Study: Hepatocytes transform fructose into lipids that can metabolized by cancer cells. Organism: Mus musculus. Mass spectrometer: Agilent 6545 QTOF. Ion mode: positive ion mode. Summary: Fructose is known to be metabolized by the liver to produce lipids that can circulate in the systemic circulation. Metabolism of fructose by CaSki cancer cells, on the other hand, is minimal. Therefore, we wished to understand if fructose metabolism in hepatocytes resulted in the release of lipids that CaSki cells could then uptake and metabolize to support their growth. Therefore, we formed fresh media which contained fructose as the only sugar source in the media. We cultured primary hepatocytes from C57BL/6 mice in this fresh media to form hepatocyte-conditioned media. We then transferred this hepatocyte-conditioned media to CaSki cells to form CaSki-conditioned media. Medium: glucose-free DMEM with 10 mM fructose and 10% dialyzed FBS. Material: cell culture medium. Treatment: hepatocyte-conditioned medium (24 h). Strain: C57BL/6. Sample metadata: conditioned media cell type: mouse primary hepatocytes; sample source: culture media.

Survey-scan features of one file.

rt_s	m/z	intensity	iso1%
38	390.9	3.3e2	-
42	566.8	2.9e2	-
49	1254.7	2.9e2	-
50	566.8	2.8e2	-
50	588.8	3.4e2	-
51	214.9	3.6e2	-
52	804.5	2.9e2	-
52	242.9	4.8e2	-
53	1452.7	3.3e2	-
53	412.9	3.2e2	-
56	529.4	3.0e2	-
56	716.4	3.0e2	-
56	848.5	2.8e2	-
57	390.9	3.0e2	-
63	1254.7	2.5e2	-
64	487.4	4.1e2	-
64	804.5	3.9e2	-
64	242.9	3.8e2	-
64	1452.7	3.2e2	-
65	440.9	4.3e2	-
66	566.8	3.6e2	-
68	1342.7	3.2e2	-
68	588.8	3.4e2	-
70	1496.6	3.9e2	-
71	529.4	2.9e2	-
72	390.9	3.1e2	-
72	214.9	2.9e2	-
75	243.7	5.0e2	-
75	1347.2	4.7e2	-
76	1100.3	3.6e2	-
76	565.3	4.0e2	-
77	1501.2	3.1e2	-
77	1153.4	3.0e2	-
77	1523.2	2.8e2	-
77	370.2	4.3e2	-
77	225.2	4.2e2	-
78	325.1	5.4e2	-
78	193.1	5.0e2	-
78	174.1	4.9e2	-
79	253.2	4.8e2	-
79	206.2	4.8e2	-
79	201.1	5.5e2	-
79	224.1	4.6e2	-
79	233.1	4.5e2	-
79	185.1	4.4e2	-
79	402.1	4.1e2	-
79	330.2	4.0e2	-
79	204.1	4.0e2	-
79	180.1	3.9e2	-
79	210.1	3.4e2	-
79	235.1	3.2e2	-
80	227.1	5.4e2	-
80	193.1	5.4e2	-
80	353.1	5.3e2	-
80	201.1	5.0e2	-
80	163.1	4.6e2	-
80	301.2	4.6e2	-
80	187.1	4.3e2	-
80	240.1	4.0e2	-
80	215.1	2.9e2	-
80	252.1	2.7e2	-
80	234.1	2.5e2	-
80	220.1	5.6e2	-
80	213.1	5.1e2	-
80	211.1	5.0e2	-
80	187.1	4.9e2	-
80	252.2	4.8e2	-
80	303.2	4.6e2	-
80	222.1	4.5e2	-
80	241.2	4.4e2	-
80	216.2	4.2e2	-
80	178.1	4.2e2	-
80	237.2	4.1e2	-
80	198.2	4.0e2	-
80	490.3	3.6e2	-
80	534.3	3.6e2	-
80	848.5	3.5e2	-
80	213.2	3.3e2	-
80	223.1	3.3e2	-
80	251.1	3.2e2	-
80	222.1	2.7e2	-
81	156.1	5.4e2	-
81	201.2	5.3e2	-
81	267.2	5.1e2	-
81	250.2	4.6e2	-
81	226.2	4.4e2	-
81	164.1	4.4e2	-
81	599.4	4.3e2	-
81	238.2	4.2e2	-
81	209.1	4.2e2	-
81	309.1	4.0e2	-
81	652.4	3.7e2	-
81	234.2	3.7e2	-
81	446.3	3.3e2	-
81	892.5	3.0e2	-
81	433.3	5.4e2	-
81	184.1	4.6e2	-
81	503.3	3.4e2	-
81	200.1	3.4e2	-
81	266.1	2.9e2	-
81	178.1	2.9e2	-
81	696.4	2.7e2	-
82	206.1	4.9e2	-
82	207.1	4.5e2	-
82	226.2	4.4e2	-
82	199.2	4.4e2	-
82	407.2	4.0e2	-
82	341.1	3.9e2	-
82	506.3	3.9e2	-
82	186.1	3.3e2	-
82	235.2	3.2e2	-
82	340.2	2.9e2	-
82	265.2	2.8e2	-
82	613.3	5.0e2	-
82	421.1	4.3e2	-
82	451.2	4.0e2	-
82	209.1	3.9e2	-
82	221.1	3.6e2	-
83	194.2	4.3e2	-
83	168.1	4.1e2	-
83	362.2	3.5e2	-
83	459.3	5.5e2	-
83	165.1	5.2e2	-
83	467.2	5.1e2	-
83	511.3	3.5e2	-
83	716.4	3.2e2	-
83	550.3	3.2e2	-
84	565.4	5.4e2	-
84	462.3	4.7e2	-
84	431.1	5.1e2	-
84	329.1	4.9e2	-
85	768.5	5.0e2	-
85	165.1	4.8e2	-
85	315.3	4.8e2	-
85	374.2	4.0e2	-
85	242.1	3.4e2	-
85	184.2	5.2e2	-
85	430.9	4.9e2	-
85	342.1	2.8e2	-
86	236.2	3.9e2	-
86	319.2	5.4e2	-
86	760.5	2.9e2	-
87	402.3	4.4e2	-
87	303.1	2.8e2	-
87	267.1	3.5e2	-
88	231.1	4.6e2	-
88	314.2	4.3e2	-
88	333.0	3.1e2	-
88	245.1	4.5e2	-
88	275.1	4.2e2	-
88	286.9	3.9e2	-
90	280.9	2.9e2	-
90	289.1	4.8e2	-
91	682.8	3.4e2	-
91	660.8	3.3e2	-
91	193.1	5.1e2	-
91	236.2	4.7e2	-
91	249.1	4.6e2	-
91	205.1	4.5e2	-
91	434.8	3.1e2	-
92	153.1	5.1e2	-
92	206.2	4.8e2	-
92	1051.7	3.2e2	-
93	287.1	5.2e2	-
93	236.2	5.1e2	-
93	434.9	3.3e2	-
94	236.9	3.4e2	-
94	167.2	5.1e2	-
95	638.8	5.6e2	-
95	197.1	3.4e2	-
95	200.0	3.8e2	-
95	836.8	3.4e2	-
96	232.1	4.8e2	-
96	224.2	4.4e2	-
96	345.2	4.1e2	-
97	321.1	3.9e2	-
97	1012.7	3.2e2	-
97	282.3	3.4e2	-
98	848.5	3.9e2	-
98	716.4	3.2e2	-
98	760.5	3.8e2	-
98	301.1	3.2e2	-
99	528.9	3.4e2	-
100	211.1	5.3e2	-
100	990.7	4.4e2	-
100	610.8	3.5e2	-
100	222.1	4.1e2	-
101	814.8	4.9e2	-
102	1100.8	4.2e2	-
102	265.0	3.0e2	-
103	403.2	4.1e2	-
103	1320.7	3.3e2	-
104	225.1	4.5e2	-
104	1166.7	4.0e2	-
106	466.2	4.4e2	-
106	449.1	4.3e2	-
106	389.6	2.6e2	-
107	209.2	4.1e2	-
108	195.2	3.2e2	-
108	445.6	4.9e2	-
108	412.9	3.1e2	-
108	390.3	3.1e2	-
109	668.5	3.4e2	-
109	446.0	4.2e2	-
109	668.0	4.1e2	-
110	211.2	3.8e2	-
112	279.2	3.6e2	-
112	398.3	3.4e2	-
112	175.1	3.3e2	-
112	239.2	5.2e2	-
112	261.1	4.5e2	-
113	1166.7	3.4e2	-
113	292.3	2.8e2	-
114	447.3	3.9e2	-
114	368.3	5.5e2	-
114	219.1	4.2e2	-
115	163.1	4.2e2	-
115	504.3	3.2e2	-
115	418.2	4.6e2	-
116	622.4	3.7e2	-
116	189.1	3.7e2	-
116	623.4	3.0e2	-
116	219.2	5.4e2	-
116	185.1	5.0e2	-
116	193.1	4.9e2	-
116	264.1	4.1e2	-
117	163.1	4.7e2	-
117	804.5	3.9e2	-
117	514.4	3.7e2	-
117	508.2	3.5e2	-
117	533.3	3.1e2	-
118	283.1	3.9e2	-
119	327.2	4.4e2	-
119	462.3	2.9e2	-
120	491.3	4.1e2	-
120	427.3	3.7e2	-
120	219.2	3.6e2	-
120	469.3	2.7e2	-
121	309.1	5.5e2	-
121	588.8	3.2e2	-
121	557.3	3.2e2	-
121	572.4	2.8e2	-
121	1342.7	2.7e2	-
121	245.2	4.6e2	-
121	876.5	4.5e2	-
121	513.3	4.1e2	-
122	253.2	4.8e2	-
122	920.6	2.6e2	-
122	513.8	2.3e2	-
123	390.9	3.4e2	-
123	528.4	2.8e2	-
123	1518.6	2.7e2	-
124	716.4	3.8e2	-
125	788.5	5.3e2	46
125	672.4	2.9e2	-
126	528.4	3.9e2	-
127	832.5	5.0e2	-
127	247.2	4.4e2	-
128	892.5	3.3e2	-
128	255.2	2.8e2	-
129	1342.7	3.4e2	-
129	514.4	4.4e2	-
130	700.4	4.6e2	-
130	1650.6	2.6e2	-
131	269.2	5.2e2	-
131	1166.7	3.2e2	-
131	588.8	3.1e2	-
132	892.5	2.7e2	-
132	1342.7	2.7e2	-
133	502.3	5.3e2	-
133	484.4	3.1e2	-
133	389.3	3.4e2	-
134	848.5	3.8e2	-
134	240.2	4.9e2	-
134	568.3	3.3e2	-
136	1452.7	3.7e2	-
136	267.2	5.4e2	-
136	716.4	3.1e2	-
137	760.5	4.3e2	-
137	725.0	3.6e2	-
137	892.5	2.7e2	-
138	515.4	4.6e2	-
138	499.3	3.8e2	-
138	295.2	3.4e2	-
138	501.4	4.4e2	-
139	254.3	4.1e2	-
139	1474.7	5.0e2	-
139	256.3	4.8e2	-
140	764.8	3.4e2	-
142	1342.7	2.8e2	-
143	566.8	2.9e2	-
143	1166.7	3.7e2	-
144	1254.7	4.0e2	-
144	249.1	4.0e2	-
145	357.3	5.4e2	-
146	331.1	5.5e2	-
147	242.9	4.6e2	-
149	412.9	4.2e2	-
149	393.8	5.5e2	-
150	279.2	4.4e2	-
150	323.1	3.8e2	-
151	219.1	3.6e2	-
151	892.5	3.0e2	-
152	334.3	4.4e2	-
152	251.1	2.9e2	-
152	473.4	3.6e2	-
153	295.2	5.4e2	-
153	214.9	3.2e2	-
153	186.2	4.7e2	-
153	390.9	4.0e2	-
155	674.5	5.4e2	-
155	382.3	3.0e2	-
158	230.2	4.9e2	-
158	1166.7	2.7e2	-
159	716.4	3.4e2	-
160	600.4	3.7e2	-
161	1452.7	2.5e2	-
161	471.3	3.2e2	-
161	880.8	3.2e2	-
162	370.2	4.2e2	-
162	386.2	4.0e2	-
163	1254.7	2.9e2	-
164	457.3	4.0e2	-
165	1342.7	2.7e2	-
166	251.1	5.5e2	-
166	412.9	3.4e2	-
166	1320.7	5.5e2	-
166	880.8	3.0e2	-
167	764.8	2.9e2	-
167	323.1	5.2e2	-
167	1452.7	3.2e2	-
168	328.1	4.1e2	-
168	323.3	3.2e2	-
168	572.4	3.1e2	-
168	760.5	3.6e2	-
169	302.3	4.6e2	-
169	653.4	2.8e2	-
170	1342.7	2.8e2	-
172	631.4	2.8e2	-
172	522.2	5.5e2	-
172	588.8	3.5e2	-
173	278.2	4.9e2	-
173	716.4	3.0e2	-
174	625.4	3.9e2	-
175	412.9	3.8e2	-
175	609.4	4.4e2	-
177	390.9	4.7e2	-
177	242.9	4.2e2	-
177	565.9	3.4e2	-
177	848.5	4.0e2	-
178	516.4	3.4e2	-
178	502.4	4.4e2	-
178	587.9	4.0e2	-
178	732.5	3.7e2	-
180	565.4	5.4e2	-
180	581.9	3.5e2	-
181	543.8	3.5e2	-
181	214.9	3.3e2	-
181	200.2	3.3e2	-
183	559.4	4.5e2	-
183	559.9	3.4e2	-
183	219.2	5.0e2	-
183	336.2	2.8e2	-
184	500.3	5.0e2	-
184	521.3	5.4e2	-
184	486.3	5.2e2	-
184	502.4	4.4e2	-
184	1254.7	3.8e2	-
185	1166.7	3.2e2	-
185	1452.7	2.6e2	-
185	399.2	4.2e2	-
185	566.8	3.4e2	-
185	640.9	3.1e2	-
186	242.9	4.1e2	-
186	529.4	3.6e2	-
186	277.2	4.5e2	-
186	1496.6	4.1e2	-
187	371.3	5.4e2	-
187	936.6	4.6e2	-
187	980.6	3.4e2	-
188	499.3	4.4e2	-
189	471.3	4.8e2	-
190	242.9	4.0e2	-
190	893.5	3.5e2	-
190	848.5	5.2e2	-
190	493.4	4.9e2	-
190	880.8	3.0e2	-
192	892.5	4.7e2	-
194	849.5	3.8e2	-
195	390.9	3.2e2	-
195	836.6	3.5e2	-
196	1474.7	4.2e2	-
196	427.3	3.1e2	-
196	449.3	3.6e2	-
196	535.3	3.1e2	-
198	805.5	4.1e2	-
199	1342.7	2.9e2	-
199	258.3	4.9e2	-
201	761.5	4.3e2	-
202	760.5	5.1e2	-
